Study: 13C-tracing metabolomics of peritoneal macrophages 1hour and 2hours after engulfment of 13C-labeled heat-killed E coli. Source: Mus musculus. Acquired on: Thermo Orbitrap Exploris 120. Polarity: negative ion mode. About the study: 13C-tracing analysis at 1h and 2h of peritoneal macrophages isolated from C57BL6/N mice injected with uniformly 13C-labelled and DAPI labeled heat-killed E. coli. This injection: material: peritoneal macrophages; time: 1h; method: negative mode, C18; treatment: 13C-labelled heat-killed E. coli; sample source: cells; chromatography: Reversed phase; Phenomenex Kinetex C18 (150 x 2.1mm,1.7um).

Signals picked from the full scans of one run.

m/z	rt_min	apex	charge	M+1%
324.094	0.58	1.8e7	1	12
129.019	0.58	6.9e6	1	10
202.079	0.58	3.6e6	-	-
195.051	0.58	3.4e6	-	-
85.029	0.58	3.2e6	1	8
170.833	0.58	1.7e6	-	-
421.006	0.58	1.4e6	-	-
147.030	0.58	9.9e5	-	-
175.025	0.58	3.5e8	1	7
132.946	0.58	2.2e7	-	-
115.004	0.58	1.4e7	1	3
323.029	0.58	9.0e6	1	12
134.943	0.58	7.8e6	-	-
140.012	0.58	3.8e6	-	-
308.099	0.58	3.4e6	1	10
135.030	0.58	3.4e6	-	-
196.895	0.58	2.2e6	-	-
245.043	0.58	2.1e6	-	-
87.009	0.58	1.9e6	-	-
71.014	0.58	1.3e6	-	-
155.866	0.58	1.2e6	-	-
168.043	0.58	1.2e6	-	-
360.070	0.58	1.1e6	1	16
131.035	0.58	1.0e6	-	-
218.036	0.58	8.4e5	-	-
343.995	0.59	1.2e7	1	10
134.895	0.59	1.1e7	-	-
362.051	0.59	3.6e6	-	-
136.892	0.59	3.5e6	-	-
154.928	0.59	3.5e6	-	-
226.996	0.59	3.4e6	-	-
511.247	0.59	2.4e6	-	-
173.009	0.59	2.2e6	-	-
208.986	0.59	2.2e6	-	-
153.869	0.59	2.0e6	-	-
128.035	0.59	1.4e6	-	-
322.045	0.59	1.4e6	-	-
211.001	0.59	1.4e6	-	-
228.993	0.59	1.3e6	-	-
135.895	0.59	1.2e6	-	-
341.999	0.59	1.1e6	-	-
142.999	0.59	1.0e6	-	-
300.039	0.59	1.0e6	-	-
94.925	0.59	1.3e7	-	-
306.077	0.59	1.1e7	1	11
347.040	0.59	6.3e6	-	-
89.024	0.59	5.5e6	1	5
191.067	0.59	3.3e6	-	-
156.925	0.59	2.1e6	-	-
232.094	0.59	2.0e6	-	-
205.083	0.59	1.9e6	-	-
150.887	0.59	1.7e6	-	-
202.083	0.59	1.5e6	-	-
161.057	0.59	1.4e6	-	-
216.928	0.59	1.3e6	-	-
218.078	0.59	1.3e6	-	-
131.046	0.59	9.8e5	-	-
216.099	0.59	8.5e5	-	-
328.059	0.60	1.5e6	-	-
127.001	0.60	2.7e7	-	-
102.957	0.60	7.3e6	-	-
104.954	0.60	2.6e6	-	-
181.966	0.60	2.5e6	-	-
171.027	0.60	1.6e6	-	-
324.922	0.60	1.2e6	-	-
164.957	0.60	1.2e6	-	-
338.937	0.60	1.1e6	-	-
104.035	0.60	1.0e6	-	-
157.012	0.60	9.2e5	-	-
124.007	0.61	1.2e7	1	2
116.972	0.61	1.1e7	1	3
112.986	0.61	7.4e6	1	2
362.982	0.61	3.6e6	1	8
348.966	0.61	3.3e6	-	-
206.010	0.61	3.0e6	1	7
280.979	0.61	2.7e6	1	9
191.995	0.61	1.9e6	-	-
334.951	0.61	1.4e6	1	7
170.043	0.61	1.3e6	-	-
282.958	0.61	1.2e6	-	-
167.021	0.61	1.2e6	-	-
186.038	0.61	1.2e6	-	-
88.040	0.61	1.1e6	-	-
200.054	0.61	1.1e6	-	-
145.062	0.61	1.0e6	-	-
350.963	0.61	9.7e5	-	-
156.028	0.61	9.0e5	-	-
198.976	0.61	8.8e5	-	-
370.017	0.61	8.4e5	-	-
292.011	0.61	8.4e5	-	-
387.026	0.61	1.2e7	1	12
444.985	0.61	2.3e6	1	10
266.963	0.61	2.2e6	1	6
430.969	0.61	2.0e6	1	10
268.942	0.61	9.8e5	-	-
416.954	0.61	9.8e5	-	-
118.051	0.61	9.5e5	-	-
260.976	0.61	8.5e5	-	-
141.017	0.61	5.5e7	-	-
455.014	0.61	6.5e6	1	11
237.091	0.61	1.6e6	-	-
512.972	0.61	1.5e6	1	9
526.988	0.61	1.3e6	1	14
498.957	0.61	8.4e5	-	-
305.023	0.62	1.4e7	1	10
373.010	0.62	1.1e7	1	10
469.029	0.62	7.0e6	1	13
537.017	0.62	4.0e6	1	13
551.033	0.62	3.7e6	1	17
346.056	0.62	1.7e6	1	13
633.036	0.62	1.7e6	1	20
202.016	0.62	1.3e6	-	-
605.004	0.62	1.2e6	1	22
120.012	0.62	1.0e6	1	10
127.001	0.62	2.9e7	-	-
291.007	0.62	1.1e7	-	-
223.020	0.62	6.9e6	1	7
358.995	0.62	4.7e6	1	9
209.004	0.62	4.0e6	1	7
276.992	0.62	3.9e6	1	7
440.998	0.62	3.3e6	1	12
523.001	0.62	2.3e6	-	-
619.020	0.62	2.1e6	1	17
470.988	0.62	1.3e6	-	-
485.003	0.62	1.2e6	1	10
567.006	0.62	9.8e5	1	16
154.062	0.62	9.8e5	-	-
701.023	0.62	9.6e5	1	22
403.000	0.63	1.6e6	1	10
552.991	0.63	1.3e6	1	14
114.056	0.63	1.2e6	-	-
223.020	0.64	5.4e6	-	-
116.072	0.65	3.9e6	-	-
198.075	0.65	2.6e6	1	7
184.059	0.65	2.1e6	-	-
127.001	0.66	1.7e7	-	-
217.119	0.66	3.5e6	1	8
267.074	0.66	3.1e6	-	-
180.067	0.66	2.9e6	-	-
148.044	0.66	2.6e6	-	-
230.047	0.66	2.5e6	-	-
216.031	0.66	2.0e6	-	-
151.026	0.66	1.8e6	-	-
173.093	0.66	1.8e6	-	-
187.109	0.66	1.4e6	-	-
231.135	0.66	1.1e6	-	-
243.062	0.66	1.1e6	-	-
173.009	0.66	8.5e5	-	-
258.146	0.66	8.5e5	-	-
99.009	0.66	8.4e5	-	-
299.123	0.66	8.4e5	-	-
102.957	0.66	1.9e6	-	-
130.087	0.67	2.9e6	-	-
142.020	0.67	2.4e6	-	-
194.989	0.67	1.1e6	-	-
212.090	0.67	2.2e6	1	10
223.020	0.68	5.9e6	-	-
388.984	0.68	1.3e6	-	-
426.982	0.68	1.1e6	-	-
320.997	0.68	1.0e6	1	13
127.001	0.68	2.7e7	1	4
142.020	0.69	2.5e6	-	-
344.979	0.69	1.4e6	-	-
156.991	0.69	1.0e6	-	-
262.976	0.69	1.0e6	-	-
345.016	0.69	9.3e5	1	10
508.985	0.69	8.8e5	1	14
331.000	0.69	8.7e5	-	-
99.006	0.70	1.1e6	-	-
112.986	0.71	6.6e6	-	-
145.963	0.72	1.6e6	-	-
198.075	0.73	8.5e5	-	-
151.026	0.74	9.2e5	1	7
130.087	0.75	2.4e6	-	-
116.929	0.75	1.6e6	-	-
130.087	0.77	3.0e6	1	7
145.963	0.77	1.3e6	-	-
116.929	0.80	1.6e6	-	-
127.001	0.81	8.4e5	-	-
116.929	0.83	1.8e6	-	-
145.963	0.83	1.3e6	-	-
202.079	0.84	1.3e6	-	-
134.895	0.87	8.7e5	-	-
116.929	0.91	1.7e6	-	-
116.929	0.93	1.9e6	-	-
116.929	0.96	1.8e6	-	-
116.929	0.99	1.8e6	-	-
202.079	0.99	1.3e6	-	-
116.929	1.02	1.8e6	-	-
164.072	1.02	1.2e6	-	-
116.929	1.05	1.7e6	-	-
164.072	1.07	1.3e6	-	-
116.929	1.08	1.8e6	-	-
164.072	1.08	1.4e6	-	-
116.929	1.15	1.8e6	1	0
164.072	1.15	1.4e6	1	10
116.929	1.16	1.9e6	1	0
202.079	1.17	1.3e6	-	-
145.963	1.19	1.3e6	-	-
116.929	1.20	1.8e6	-	-
